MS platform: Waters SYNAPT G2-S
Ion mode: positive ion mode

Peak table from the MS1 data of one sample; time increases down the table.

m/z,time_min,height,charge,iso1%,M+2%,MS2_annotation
280.0915,0.71,1.9e5,-,-,-,
202.0686,0.71,2.4e4,-,-,-,
143.0317,0.71,1.3e4,-,-,-,
365.1048,0.77,1.0e6,-,-,-,
380.0946,0.77,3.7e5,-,-,-,
364.1205,0.77,1.6e5,-,-,-,
162.1126,0.77,8.1e4,1,8,-,
156.0423,0.77,2.1e4,-,-,-,
118.0867,0.77,1.9e4,-,-,-,
140.0686,0.77,1.6e4,-,-,-,
705.1829,0.86,1.6e5,-,-,-,
246.1809,0.86,6.7e4,-,-,-,
542.1466,0.86,1.4e4,-,-,-,
423.0874,0.92,1.8e4,-,-,-,
268.0515,1.00,2.3e4,-,-,-,
689.2088,1.06,1.2e5,1,25,7,
186.1059,1.06,2.7e4,1,12,-,
588.1884,1.06,2.2e4,-,-,-,
230.0959,1.06,1.7e4,1,16,-,
110.0716,1.06,1.2e4,-,-,-,
136.0622,1.12,1.1e5,1,6,-,C5H6N5+
386.0257,1.12,1.6e4,-,-,-,
160.1336,1.12,1.2e4,-,-,-,
348.0698,1.20,3.1e5,1,11,2,
370.0514,1.20,5.4e4,1,10,-,C10H14N5NaO7P+
152.0571,1.20,1.8e4,-,-,-,
392.0332,1.20,1.4e4,1,14,-,
137.0463,1.26,2.2e5,-,-,-,
371.0361,1.26,1.4e4,1,13,-,
267.1451,1.34,2.8e4,1,14,-,
136.0761,1.34,1.4e4,1,15,-,
120.0813,1.40,2.6e5,1,8,-,C8H10N+
103.0547,1.40,3.2e4,1,9,-,
210.0499,1.40,1.4e4,1,10,19,
166.0865,1.40,1.4e4,-,-,-,
153.0408,1.48,3.7e4,-,-,-,
202.1798,1.54,1.5e4,-,-,-,
424.1005,1.54,1.3e4,1,18,6,
267.0577,1.60,7.4e4,1,11,1,
123.0557,1.68,6.8e5,1,6,-,
679.1023,1.74,2.1e4,-,-,-,
651.1126,1.82,1.3e5,1,23,19,
261.1442,1.82,5.9e4,1,11,2,
657.1205,1.82,4.3e4,1,26,14,
248.1489,1.82,2.8e4,1,13,-,
240.1020,1.82,1.7e4,1,18,-,
613.1574,1.88,1.4e6,1,23,11,
635.1388,1.88,6.7e5,1,23,11,
666.0683,1.88,3.3e4,1,46,19,
359.2027,1.88,2.2e4,1,16,5,
595.1466,1.88,1.9e4,1,30,17,
506.0967,1.88,1.2e4,1,20,13,
484.1153,1.96,2.4e5,1,17,10,
355.0732,1.96,1.7e5,1,12,8,
307.0823,1.96,1.6e5,2,25,-,
130.0503,1.96,1.2e5,1,6,-,
308.0875,1.96,5.7e4,1,9,4,
298.5691,1.96,5.1e4,2,26,-,
538.1253,1.96,4.4e4,1,22,12,C18H28N5O10S2+
275.5665,1.96,4.3e4,2,26,-,
409.0833,1.96,3.5e4,1,17,-,
231.0432,1.96,2.5e4,1,13,5,
269.5666,1.96,1.9e4,2,25,-,
243.0431,1.96,1.7e4,1,18,-,
242.5614,1.96,1.4e4,2,23,-,
257.0764,1.96,1.4e4,1,15,-,
267.1447,2.02,4.4e4,1,13,-,
278.1315,2.02,1.9e4,1,17,5,
276.1436,2.22,3.5e4,1,14,-,
316.1354,2.22,1.3e4,1,14,-,
775.2092,2.31,3.2e4,1,30,16,
379.1032,2.37,2.3e4,2,35,-,
797.1908,2.37,1.7e4,1,33,17,
370.0980,2.45,1.6e4,2,32,-,
385.1282,2.51,1.7e5,-,-,-,C14H21N6O5S+
136.0623,2.51,1.5e5,1,6,-,C5H6N5+
407.1099,2.51,1.0e5,-,-,-,
250.0742,2.51,3.3e4,-,-,-,
429.0922,2.51,1.9e4,-,-,-,
134.0276,2.51,1.8e4,-,-,-,
307.0436,2.78,1.3e5,1,11,7,
313.0513,2.78,2.8e4,1,11,2,
137.0464,2.84,9.6e5,1,5,-,
291.0698,2.84,8.5e5,1,10,1,C10H12N4NaO5+
559.1492,2.84,5.7e5,1,21,3,C20H24N8NaO10+
159.0281,2.84,2.2e5,1,5,-,
152.0571,2.84,3.5e4,-,-,-,
119.0357,2.84,2.5e4,-,-,-,
110.0354,2.84,1.9e4,1,5,-,
654.1834,2.84,1.6e4,1,26,12,
269.0877,2.84,1.6e4,-,-,-,
581.1307,2.84,1.4e4,1,28,-,
306.0802,2.92,1.8e4,-,-,-,
262.1644,2.92,1.4e4,1,14,-,
588.1083,2.98,5.9e4,1,18,-,
610.0899,2.98,2.8e4,1,20,-,
348.0697,3.04,2.0e4,-,-,-,
367.1497,3.12,1.6e4,1,21,-,
120.0813,3.18,6.4e5,1,8,-,
453.1220,3.18,2.7e5,-,-,-,C16H22N4NaO10+
